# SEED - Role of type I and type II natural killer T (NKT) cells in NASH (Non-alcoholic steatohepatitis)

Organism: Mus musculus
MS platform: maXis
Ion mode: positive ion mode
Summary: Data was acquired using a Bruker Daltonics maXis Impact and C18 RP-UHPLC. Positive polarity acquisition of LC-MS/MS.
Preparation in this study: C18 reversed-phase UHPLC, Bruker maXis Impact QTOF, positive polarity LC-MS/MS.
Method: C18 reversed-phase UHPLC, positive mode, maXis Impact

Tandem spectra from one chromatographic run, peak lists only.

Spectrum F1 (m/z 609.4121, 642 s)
90.9780 : 6
117.0903 : 7
313.2015 : 6
389.2528 : 5
447.2910 : 10
563.3736 : 5
609.4166 : 100

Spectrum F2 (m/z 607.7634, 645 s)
186.1215 : 52
200.9538 : 67
216.9210 : 100
226.9507 : 81
389.2535 : 79
409.2711 : 49
447.2897 : 97
496.3266 : 47
505.3304 : 83
563.3720 : 56
605.3833 : 59
605.4121 : 99

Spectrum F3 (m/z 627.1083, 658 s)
90.9760 : 68
117.0901 : 44
158.9627 : 91
175.1346 : 31
186.1241 : 46
216.9233 : 94
226.9521 : 100
389.2498 : 56
438.2870 : 30
438.7887 : 35
447.2973 : 59
505.3358 : 59
563.3794 : 36
621.4202 : 32

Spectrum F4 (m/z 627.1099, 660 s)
90.9766 : 35
115.0750 : 38
117.0910 : 42
158.9648 : 93
216.9203 : 82
218.9170 : 39
226.9510 : 100
331.2130 : 37
389.2534 : 53
438.2874 : 58
447.2898 : 47
496.3285 : 42
563.3732 : 50
621.4208 : 38

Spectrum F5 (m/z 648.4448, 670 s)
90.9770 : 3
158.9601 : 4
175.0346 : 4
186.1246 : 3
226.9533 : 9
371.2419 : 4
389.2559 : 5
438.2887 : 4
447.2946 : 6
505.3380 : 4
563.3757 : 4
621.4217 : 4
628.7590 : 3
648.4423 : 100

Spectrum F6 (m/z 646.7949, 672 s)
158.9673 : 79
226.9521 : 45
331.2108 : 46
371.2392 : 45
380.2441 : 50
389.2506 : 95
409.2634 : 35
438.2904 : 66
447.2904 : 100
496.3372 : 34
505.3368 : 35
563.3774 : 67
564.3748 : 50
621.4256 : 80

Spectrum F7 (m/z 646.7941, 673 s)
117.0910 : 69
226.9532 : 68
351.2229 : 48
380.2455 : 50
389.2532 : 100
409.2679 : 92
447.2995 : 48
467.3105 : 39
496.3294 : 63
505.3375 : 53
563.3684 : 90
564.3857 : 40
621.4127 : 50
632.4179 : 45

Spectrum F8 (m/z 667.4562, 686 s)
87.0448 : 6
90.9764 : 7
117.0907 : 8
158.9648 : 27
163.0025 : 7
175.1344 : 5
216.9185 : 6
226.9529 : 28
409.2667 : 7
447.2885 : 5
467.3069 : 5
563.3781 : 9
651.7795 : 6
667.4545 : 100

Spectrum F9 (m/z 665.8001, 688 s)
87.0446 : 11
90.9773 : 28
117.0922 : 12
157.1045 : 10
158.9636 : 51
226.9527 : 100
233.1766 : 14
351.2236 : 13
409.2689 : 15
409.7701 : 13
487.3282 : 10
496.8391 : 13
505.3392 : 14
663.4258 : 19

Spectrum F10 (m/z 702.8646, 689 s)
90.9754 : 6
158.9649 : 33
162.9989 : 6
216.9250 : 5
226.9526 : 100
294.9393 : 14
298.9749 : 6
362.9248 : 17
430.9216 : 6
699.4581 : 7
699.9724 : 5
700.4551 : 5

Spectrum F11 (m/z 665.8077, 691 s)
90.9775 : 22
158.9650 : 54
175.1332 : 24
226.9515 : 100
389.2540 : 28
409.2680 : 25
409.7635 : 23
438.2948 : 30
438.7949 : 20
447.2902 : 32
467.3140 : 25
505.3344 : 35
563.3793 : 25
621.4196 : 27

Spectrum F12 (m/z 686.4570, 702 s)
87.0427 : 14
158.9658 : 8
216.9253 : 9
226.9485 : 14
277.0287 : 6
389.2561 : 7
467.3114 : 6
667.4617 : 14
667.7882 : 22
668.1401 : 9
684.4648 : 8
686.4561 : 100
